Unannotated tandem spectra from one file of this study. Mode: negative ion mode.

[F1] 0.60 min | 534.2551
strong [over 40%] at m/z 328.0970.
medium [10 to 40%] at m/z 283.1134.

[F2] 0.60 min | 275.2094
strong [over 40%] at m/z 119.9890, 79.9563.
medium [10 to 40%] at m/z 246.0331.

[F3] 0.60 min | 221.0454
strong [over 40%] at m/z 115.0116, 59.0131.
medium [10 to 40%] at m/z 203.0114, 174.0369, 154.0305, 151.0087, 123.0497, 107.0446, 71.0556, 50.0039.

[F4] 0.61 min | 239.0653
strong [over 40%] at m/z 239.0642, 223.0232, 207.0383.
medium [10 to 40%] at m/z 149.0078, 74.9874.
weak [up to 10%] at m/z 224.0363, 209.0681, 193.0721, 179.0712, 178.0532, 177.0419, 157.0375, 151.0735, 150.0509, 143.1058, 141.0155, 128.0353, 123.0289, 116.9269, 114.0097, 96.9570, 91.0192, 90.0075, 65.0137, 59.0129.

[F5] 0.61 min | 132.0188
strong [over 40%] at m/z 65.0117, 64.0043.
medium [10 to 40%] at m/z 77.0119, 65.9951, 50.0019.

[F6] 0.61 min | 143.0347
strong [over 40%] at m/z 65.0115.
medium [10 to 40%] at m/z 116.0214, 74.0005.
weak [up to 10%] at m/z 115.0262, 114.0142, 92.0205, 90.0128, 89.0120, 89.0080, 70.9962, 66.0085, 45.9902.

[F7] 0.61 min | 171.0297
strong [over 40%] at m/z 141.0178, 114.0057.
medium [10 to 40%] at m/z 89.0110, 65.0106.

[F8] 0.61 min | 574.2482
strong [over 40%] at m/z 368.0871, 283.1055.
medium [10 to 40%] at m/z 489.2719.

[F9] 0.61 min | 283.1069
strong [over 40%] at m/z 283.1055.
medium [10 to 40%] at m/z 267.0787, 162.0211.
weak [up to 10%] at m/z 268.0862, 203.0574.

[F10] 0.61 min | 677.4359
strong [over 40%] at m/z 677.4304.
medium [10 to 40%] at m/z 673.5142.
weak [up to 10%] at m/z 675.2886, 471.2581, 410.0789, 385.9043, 146.9655.

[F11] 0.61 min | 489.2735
strong [over 40%] at m/z 283.1078.

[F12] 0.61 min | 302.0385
strong [over 40%] at m/z 184.0107.
medium [10 to 40%] at m/z 140.0210, 128.0226, 101.0118.
weak [up to 10%] at m/z 196.0820, 159.0128, 157.0076, 156.0159, 152.0183, 146.0089, 140.0177, 131.0308, 129.0294, 103.0255, 102.0197, 96.9612, 78.9156, 65.0104, 61.9875.
